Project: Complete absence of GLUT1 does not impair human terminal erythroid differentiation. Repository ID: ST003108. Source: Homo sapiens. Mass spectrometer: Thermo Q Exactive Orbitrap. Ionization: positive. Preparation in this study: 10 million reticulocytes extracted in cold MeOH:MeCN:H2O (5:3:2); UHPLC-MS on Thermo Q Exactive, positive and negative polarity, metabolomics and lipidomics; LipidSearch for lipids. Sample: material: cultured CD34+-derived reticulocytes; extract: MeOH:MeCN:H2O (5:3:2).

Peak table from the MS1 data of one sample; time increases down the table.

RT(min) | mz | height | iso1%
2.07 | 235.1328 | 2.8e4 | -
2.07 | 315.1562 | 2.1e4 | -
2.07 | 317.1358 | 1.7e4 | -
2.07 | 269.1600 | 1.4e4 | -
2.07 | 413.0724 | 1.2e5 | 25
2.07 | 295.1900 | 6.6e4 | -
2.07 | 414.3572 | 4.8e4 | -
2.07 | 436.1485 | 4.0e4 | -
2.07 | 656.3997 | 3.5e4 | -
2.07 | 700.4259 | 3.5e4 | -
2.07 | 255.1952 | 2.3e4 | -
2.07 | 277.1432 | 2.1e4 | -
2.07 | 186.9809 | 8.3e3 | -
2.08 | 172.1695 | 4.1e4 | -
2.08 | 297.2421 | 3.5e4 | -
2.08 | 383.2584 | 3.2e4 | -
2.08 | 271.1879 | 3.1e4 | -
2.08 | 468.3443 | 2.0e4 | -
2.08 | 398.3625 | 1.7e4 | -
2.08 | 771.5714 | 1.0e4 | -
2.08 | 158.9641 | 9.8e3 | -
2.08 | 344.2693 | 7.6e3 | -
2.09 | 413.2867 | 4.6e4 | -
2.09 | 251.1633 | 2.5e4 | -
2.09 | 115.0505 | 1.9e4 | -
2.09 | 416.3732 | 1.6e4 | -
2.09 | 183.1743 | 1.6e4 | -
2.10 | 179.1065 | 1.6e5 | -
2.10 | 122.0715 | 1.4e5 | -
2.10 | 98.0718 | 1.0e5 | -
2.10 | 342.3363 | 7.7e4 | 24
2.10 | 95.0610 | 4.7e4 | -
2.10 | 137.0822 | 4.5e4 | -
2.10 | 138.0662 | 3.9e4 | -
2.10 | 180.0960 | 2.2e4 | -
2.10 | 121.0636 | 2.0e4 | -
2.10 | 149.0822 | 1.8e4 | -
2.10 | 191.1065 | 1.0e4 | -
2.10 | 139.0738 | 9.7e3 | -
2.10 | 114.0666 | 7.6e3 | -
2.11 | 256.2268 | 1.3e5 | -
2.11 | 546.3524 | 8.2e4 | 27
2.11 | 440.4094 | 7.6e4 | -
2.11 | 816.5871 | 7.6e4 | 48
2.11 | 326.3415 | 7.6e4 | 19
2.11 | 756.5506 | 7.2e4 | 45
2.11 | 278.2088 | 7.2e4 | -
2.11 | 368.3518 | 4.5e4 | 21
2.11 | 818.6008 | 3.7e4 | 48
2.11 | 329.1492 | 3.6e4 | -
2.11 | 482.3597 | 3.5e4 | 33
2.11 | 790.5715 | 2.9e4 | -
2.11 | 766.5722 | 2.9e4 | 51
2.11 | 381.2427 | 2.3e4 | -
2.11 | 410.3468 | 1.9e4 | -
2.11 | 381.1178 | 1.9e4 | -
2.11 | 454.3736 | 1.8e4 | -
2.11 | 239.2004 | 1.6e4 | -
2.11 | 770.5656 | 1.5e4 | -
2.11 | 794.5654 | 1.5e4 | 78
2.11 | 137.1325 | 1.4e4 | -
2.11 | 792.5874 | 1.4e4 | -
2.11 | 768.5509 | 1.4e4 | -
2.11 | 807.6312 | 1.2e4 | -
2.11 | 797.5853 | 1.1e4 | -
2.11 | 409.3499 | 1.1e4 | -
2.11 | 371.2766 | 1.0e4 | -
2.11 | 82.0533 | 2.2e5 | -
2.11 | 107.0496 | 1.4e5 | -
2.11 | 309.3261 | 9.0e4 | 20
2.11 | 159.1492 | 7.6e4 | -
2.11 | 212.2008 | 6.9e4 | -
2.11 | 833.5858 | 5.5e4 | 56
2.11 | 833.6488 | 2.3e4 | 49
2.11 | 798.5394 | 2.2e4 | 45
2.11 | 112.0509 | 1.9e4 | -
2.11 | 351.2140 | 1.8e4 | -
2.11 | 339.1329 | 1.6e4 | -
2.11 | 197.1032 | 1.6e4 | -
2.11 | 504.3420 | 1.5e4 | -
2.11 | 154.0974 | 1.5e4 | -
2.11 | 251.2003 | 1.1e4 | -
2.11 | 95.0861 | 9.3e3 | -
2.11 | 209.1899 | 9.0e3 | -
2.12 | 179.0926 | 2.3e5 | -
2.12 | 163.0978 | 1.1e5 | 9
2.12 | 516.3530 | 9.2e4 | -
2.12 | 560.3789 | 7.3e4 | -
2.12 | 241.1732 | 6.0e4 | -
2.12 | 68.0504 | 4.6e4 | -
2.12 | 124.0507 | 4.5e4 | -
2.12 | 96.0562 | 3.9e4 | -
2.12 | 243.0837 | 3.3e4 | -
2.12 | 300.2894 | 3.3e4 | -
2.12 | 241.1409 | 2.7e4 | -
2.12 | 120.0559 | 2.6e4 | -
2.12 | 152.0818 | 2.3e4 | -
2.12 | 391.1462 | 2.2e4 | -
2.12 | 374.3626 | 2.0e4 | -
2.12 | 87.0560 | 1.8e4 | -
